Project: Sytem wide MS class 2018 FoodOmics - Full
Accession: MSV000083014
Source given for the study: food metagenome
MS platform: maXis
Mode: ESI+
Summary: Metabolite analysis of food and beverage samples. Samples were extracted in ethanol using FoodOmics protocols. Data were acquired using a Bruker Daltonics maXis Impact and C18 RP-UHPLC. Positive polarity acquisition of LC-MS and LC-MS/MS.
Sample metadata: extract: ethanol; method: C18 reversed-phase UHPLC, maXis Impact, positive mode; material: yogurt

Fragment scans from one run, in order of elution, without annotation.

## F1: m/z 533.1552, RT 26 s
++++ (>50%): 353.092; 362.098
+++ (15-50%): 191.038; 200.044; 263.059; 272.066; 279.038; 281.070; 321.049
++ (4-15%): 152.026; 182.035; 192.039; 219.015; 242.055; 261.028; 332.083; 344.087; 354.087; 363.100; 365.110; 381.078

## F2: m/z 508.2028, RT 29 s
++++ (>50%): 120.081; 166.086
++ (4-15%): 121.085; 131.049; 149.060; 167.089
+ (<4%): 103.055

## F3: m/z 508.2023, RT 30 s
++++ (>50%): 120.081; 166.087
++ (4-15%): 121.085; 131.049; 149.059; 167.090
+ (<4%): 103.055

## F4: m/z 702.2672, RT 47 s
++++ (>50%): 365.104
+++ (15-50%): 163.061
++ (4-15%): 145.049; 325.112; 343.124

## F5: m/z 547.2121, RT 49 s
++++ (>50%): 188.070; 365.106
+++ (15-50%): 146.059; 189.074; 205.097
++ (4-15%): 159.093
+ (<4%): 206.100; 366.104

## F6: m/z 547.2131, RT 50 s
++++ (>50%): 188.070
+++ (15-50%): 205.097; 365.105
++ (4-15%): 146.059; 159.090; 189.073; 366.108

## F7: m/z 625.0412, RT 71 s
++++ (>50%): 622.029
+++ (15-50%): 623.032
++ (4-15%): 477.989; 540.006; 558.015

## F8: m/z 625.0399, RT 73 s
++++ (>50%): 622.029
+++ (15-50%): 623.032
++ (4-15%): 477.990; 540.005
+ (<4%): 558.017

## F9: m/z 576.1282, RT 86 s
++++ (>50%): 254.033; 397.071; 415.081
+++ (15-50%): 192.031; 210.044; 228.053; 236.022; 255.034; 272.043; 327.103; 345.112; 416.086
++ (4-15%): 105.035; 174.023; 180.066; 218.010; 274.051; 346.118; 353.082; 358.065; 365.104; 371.092; 372.096; 398.073; 417.078; 510.050
+ (<4%): 454.026; 471.032

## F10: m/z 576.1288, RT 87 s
++++ (>50%): 254.033; 415.081
+++ (15-50%): 105.034; 192.033; 210.044; 228.054; 236.022; 255.036; 272.046; 327.104; 345.114; 397.070; 416.085
++ (4-15%): 174.022; 180.064; 211.044; 218.012; 237.025; 273.048; 296.041; 309.092; 328.107; 346.119; 371.091; 398.073; 453.029; 510.048
+ (<4%): 193.041; 224.031; 277.002; 353.080; 358.061; 372.094; 471.036

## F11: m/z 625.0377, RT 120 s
++++ (>50%): 622.029
+++ (15-50%): 623.031
++ (4-15%): 477.988; 540.006
+ (<4%): 558.016

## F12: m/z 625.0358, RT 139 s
++++ (>50%): 622.029
+++ (15-50%): 623.032
++ (4-15%): 477.990; 540.006; 558.016

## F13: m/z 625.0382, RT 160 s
++++ (>50%): 622.029
+++ (15-50%): 623.032
++ (4-15%): 477.989; 540.006
+ (<4%): 558.016

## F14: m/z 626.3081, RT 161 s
++++ (>50%): 623.031
+++ (15-50%): 624.034
++ (4-15%): 541.011; 559.021; 622.030
+ (<4%): 456.989; 477.988; 540.002

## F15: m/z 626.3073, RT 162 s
++++ (>50%): 623.033
+++ (15-50%): 624.034
++ (4-15%): 478.991; 541.011; 559.023; 622.028
+ (<4%): 540.009

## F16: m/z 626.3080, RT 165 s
++++ (>50%): 623.032
+++ (15-50%): 624.034
++ (4-15%): 384.271; 541.009; 559.019; 622.026
+ (<4%): 478.988; 540.005

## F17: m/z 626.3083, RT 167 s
++++ (>50%): 623.032
+++ (15-50%): 624.033
++ (4-15%): 384.270; 478.992; 541.009; 622.027
+ (<4%): 476.998; 540.004; 559.018

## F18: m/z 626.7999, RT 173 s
++++ (>50%): 624.033
+++ (15-50%): 385.254; 623.033
++ (4-15%): 175.119; 241.081; 457.983; 483.189; 513.314; 540.011; 541.006; 542.016; 560.021; 622.027; 625.036
+ (<4%): 183.152; 258.106; 368.230; 448.146; 477.996; 479.998

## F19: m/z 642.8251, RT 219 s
++++ (>50%): 302.134
+++ (15-50%): 155.082
++ (4-15%): 70.067; 86.099; 127.087; 205.083; 269.123; 303.140; 399.233; 492.264; 528.275
+ (<4%): 87.056; 241.130; 243.135; 401.203; 629.323

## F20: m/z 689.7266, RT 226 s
++++ (>50%): 244.129
+++ (15-50%): 147.075; 173.128; 201.122
++ (4-15%): 70.066; 84.083; 129.100; 130.048; 138.124; 216.136; 226.117; 227.104; 243.144; 245.131; 337.188; 354.214; 355.217; 364.700; 407.193; 407.236; 414.229; 425.253; 455.264; 470.777; 496.322; 503.244; 504.247; 514.277; 514.788; 524.317; 525.332; 584.336; 621.370; 622.024; 631.343
+ (<4%): 233.123

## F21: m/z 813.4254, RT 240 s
++++ (>50%): 284.124; 397.207
+++ (15-50%): 244.128; 247.130; 256.128; 285.127; 369.211; 496.277; 643.333; 644.329; 690.357
++ (4-15%): 86.097; 148.061; 155.083; 185.165; 213.159; 229.117; 243.129; 360.219; 383.191; 398.214; 442.728; 468.281; 492.262; 492.758; 625.317; 633.821; 634.319; 634.823; 642.348; 657.322; 690.869; 739.896; 740.401; 770.410; 813.421

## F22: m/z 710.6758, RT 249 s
++++ (>50%): 226.119; 243.133
+++ (15-50%): 70.068; 110.073; 115.087; 169.133; 197.130; 198.125; 212.103; 215.139; 237.091; 325.188; 339.203; 356.217; 371.193; 374.147; 438.272; 468.245; 567.312; 581.330; 626.788; 627.295; 627.790; 644.661; 645.328; 675.779; 676.279; 677.318; 677.658; 677.992; 678.328; 680.394; 710.674
++ (4-15%): 150.058; 469.246; 681.403

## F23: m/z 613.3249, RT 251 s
++++ (>50%): 217.134; 227.103; 326.171
+++ (15-50%): 120.083; 129.102; 143.119; 169.097; 171.113; 186.123; 199.109; 218.137; 226.117; 245.130; 276.157; 327.175; 333.182; 355.159; 403.205; 403.713; 454.229; 473.246; 480.244; 525.267; 525.770; 526.271
++ (4-15%): 70.067; 102.057; 228.106; 246.131; 356.165; 374.171; 426.236; 445.239; 471.219; 530.256; 579.315

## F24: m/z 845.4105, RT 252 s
++++ (>50%): 183.149; 211.144; 415.234; 845.412
+++ (15-50%): 188.069; 205.098; 318.180; 416.239
++ (4-15%): 70.067; 86.098; 129.102; 159.093; 184.152; 212.148; 268.165; 316.133; 319.187; 355.196; 484.243; 546.273; 563.773; 572.778; 598.287; 600.300; 612.299; 686.825; 687.322; 729.366; 730.369; 734.356; 743.366; 743.865; 744.364
+ (<4%): 462.241; 673.336; 677.815

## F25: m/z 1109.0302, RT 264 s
++++ (>50%): 415.233; 1109.031
+++ (15-50%): 183.149; 211.144; 212.103; 416.238; 950.961; 951.459; 951.958
++ (4-15%): 86.097; 184.108; 188.071; 205.099; 212.147; 213.106; 309.155; 316.150; 318.179; 394.243; 413.202; 422.239; 423.246; 527.245; 546.273; 547.285; 737.387; 845.405; 845.916; 846.416; 901.921; 942.449; 952.460; 952.965; 1006.490; 1007.493
+ (<4%): 417.244

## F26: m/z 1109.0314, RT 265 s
++++ (>50%): 212.102; 415.236
+++ (15-50%): 183.149; 211.144; 416.237; 950.958; 951.462; 951.964; 1109.033
++ (4-15%): 70.067; 167.083; 184.109; 188.069; 205.098; 213.104; 300.191; 309.153; 316.151; 318.182; 325.187; 354.167; 394.249; 422.238; 527.252; 546.274; 624.305; 737.380; 845.411; 845.911; 846.414; 848.907; 942.448; 952.462; 1006.473; 1007.988; 1008.485

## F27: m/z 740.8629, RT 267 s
++++ (>50%): 263.138
+++ (15-50%): 217.135; 226.156
++ (4-15%): 70.068; 120.083; 166.087; 167.083; 181.096; 185.091; 205.097; 209.092; 212.103; 218.135; 233.096; 245.129; 261.091; 264.143; 326.169; 327.171; 340.134; 365.697; 371.193; 374.172; 389.217; 392.185; 489.233; 585.341; 610.821; 611.322; 611.831; 633.346; 635.339; 714.381; 715.375
+ (<4%): 188.071; 588.266

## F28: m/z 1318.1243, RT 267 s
++++ (>50%): 1318.119
+++ (15-50%): 415.235; 605.256; 690.344; 718.346; 719.347
++ (4-15%): 169.098; 211.148; 318.174; 403.195; 416.237; 534.216; 562.266; 606.263; 700.320; 929.443; 930.446; 1139.572; 1216.075

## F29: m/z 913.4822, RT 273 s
++++ (>50%): 300.192
+++ (15-50%): 157.134; 183.149; 185.128; 211.144; 284.124
++ (4-15%): 86.098; 129.102; 158.137; 203.139; 212.146; 284.160; 298.212; 301.195; 399.260; 413.239; 843.444; 859.429; 859.933
+ (<4%): 70.068; 84.083; 184.154; 185.094; 186.131; 229.116; 300.118; 332.161; 397.208; 401.242; 414.240; 625.319; 823.917; 824.412; 844.445

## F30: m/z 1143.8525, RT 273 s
++++ (>50%): 300.192
+++ (15-50%): 157.135; 183.149; 185.128; 211.145; 301.194
++ (4-15%): 70.069; 86.099; 129.100; 186.129; 197.122; 203.139; 284.123; 284.159; 298.212; 340.158; 342.207; 365.102; 399.263; 401.237; 413.237; 824.939; 859.437; 859.936; 895.969; 930.006; 930.497; 953.491; 1044.788; 1065.554; 1066.055; 1069.050; 1069.331; 1079.590; 1080.111; 1143.861

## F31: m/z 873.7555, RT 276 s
++++ (>50%): 183.150; 188.071; 205.097; 415.235; 718.342
+++ (15-50%): 211.145; 212.103; 318.180; 416.236; 605.257; 719.346
++ (4-15%): 104.055; 141.105; 146.062; 159.090; 189.071; 212.146; 238.120; 268.167; 316.144; 319.187; 403.197; 465.223; 490.230; 513.750; 534.219; 535.219; 546.274; 548.279; 556.295; 587.249; 606.270; 647.299; 648.316; 690.346; 700.337

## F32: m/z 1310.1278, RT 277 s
++++ (>50%): 415.234; 1310.128
+++ (15-50%): 605.259; 718.341; 719.344
++ (4-15%): 183.150; 211.144; 318.180; 403.196; 416.237; 534.221; 546.276; 606.261; 647.307; 690.345; 691.348; 700.335; 929.437; 1102.516; 1103.020
+ (<4%): 169.097; 256.129; 375.202; 419.193; 490.229; 587.249; 701.333; 720.344; 930.448; 950.961; 951.457; 1139.568; 1207.583; 1208.087; 1208.579; 1301.114

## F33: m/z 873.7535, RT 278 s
++++ (>50%): 183.149; 188.070; 205.097; 211.144; 415.234; 718.340
+++ (15-50%): 70.067; 159.091; 212.103; 318.181; 416.235; 534.220; 605.257; 690.343; 719.343
++ (4-15%): 141.102; 146.059; 169.097; 184.153; 185.093; 189.075; 212.147; 256.128; 332.158; 403.197; 419.197; 462.237; 465.221; 513.745; 514.250; 535.225; 556.796; 606.256; 647.307; 691.351; 700.331

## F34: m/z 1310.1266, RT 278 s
++++ (>50%): 415.233; 718.340; 1310.129
+++ (15-50%): 416.237; 605.256; 719.346
++ (4-15%): 141.100; 169.096; 183.150; 211.145; 212.103; 256.129; 314.151; 318.180; 387.188; 403.197; 419.192; 490.232; 534.215; 546.273; 606.260; 647.307; 690.348; 691.355; 700.333; 929.439; 950.965; 1102.513; 1103.518; 1139.572; 1208.089
+ (<4%): 375.206; 569.234; 587.246; 1103.008; 1207.574

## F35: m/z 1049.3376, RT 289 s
++++ (>50%): 328.222
+++ (15-50%): 120.082; 136.075; 169.133; 197.128; 292.132; 329.225; 421.170
++ (4-15%): 70.068; 86.098; 181.099; 185.165; 198.128; 213.160; 226.117; 227.100; 231.170; 258.104; 282.180; 300.194; 354.212; 395.267; 405.210; 410.235; 457.267; 585.329; 638.352; 647.350; 748.386; 769.180; 838.515; 888.036; 888.540; 958.877; 967.264; 1025.255

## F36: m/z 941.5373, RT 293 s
++++ (>50%): 136.076; 292.129; 421.174; 941.536
+++ (15-50%): 169.133; 181.098; 183.149; 197.127; 211.146; 231.171; 258.108; 275.102; 293.133; 422.176; 441.308; 730.379; 730.955
++ (4-15%): 70.067; 137.077; 217.134; 310.212; 324.230; 326.173; 589.304; 615.870; 616.372; 617.291; 672.913; 731.380; 731.459; 769.411; 825.956; 826.454; 882.490; 882.989; 883.496

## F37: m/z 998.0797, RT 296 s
++++ (>50%): 405.214; 534.256; 998.080
+++ (15-50%): 101.072; 136.076; 211.144; 231.170; 249.160; 258.109; 277.155; 292.129; 421.173; 441.308; 535.259; 730.378; 730.954; 731.456; 843.462; 882.497; 882.994
++ (4-15%): 86.098; 169.133; 183.149; 197.127; 230.113; 241.083; 310.214; 324.229; 406.216; 442.311; 506.260; 615.874; 844.466; 900.484; 939.039; 939.538

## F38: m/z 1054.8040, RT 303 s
++++ (>50%): 136.076; 227.175; 292.129; 421.172; 647.341
+++ (15-50%): 86.098; 157.133; 181.098; 183.150; 185.129; 197.128; 199.181; 211.145; 226.119; 231.172; 244.094; 258.108; 299.172; 390.239; 405.214; 407.267; 428.214; 441.306; 518.297; 519.301; 534.256; 619.347; 648.343; 730.955; 843.463; 907.495; 928.505; 939.039; 939.534; 956.545; 996.081

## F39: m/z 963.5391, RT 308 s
++++ (>50%): 136.076
+++ (15-50%): 70.068; 86.100; 101.073; 120.080; 129.102; 169.134; 183.150; 185.166; 197.128; 211.146; 226.118; 231.170; 258.108; 292.125; 421.172; 425.250; 426.233; 441.307; 510.805; 539.319; 559.334; 615.875; 730.955; 731.453; 852.799; 853.133; 929.004
++ (4-15%): 84.047; 212.104; 216.126; 405.215; 712.396; 735.442; 902.148; 939.523

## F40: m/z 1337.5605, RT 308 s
++++ (>50%): 441.308; 693.840; 730.953; 731.455; 798.908; 799.408; 1151.696
+++ (15-50%): 136.076; 169.133; 197.129; 199.181; 211.144; 227.176; 231.170; 324.228; 354.218; 395.233; 526.271; 615.870; 616.373; 694.343; 731.960; 799.910; 800.411; 806.910; 807.408; 847.432; 1094.670; 1095.678; 1135.067; 1135.572; 1136.074; 1152.699; 1153.706
++ (4-15%): 355.235; 1264.785
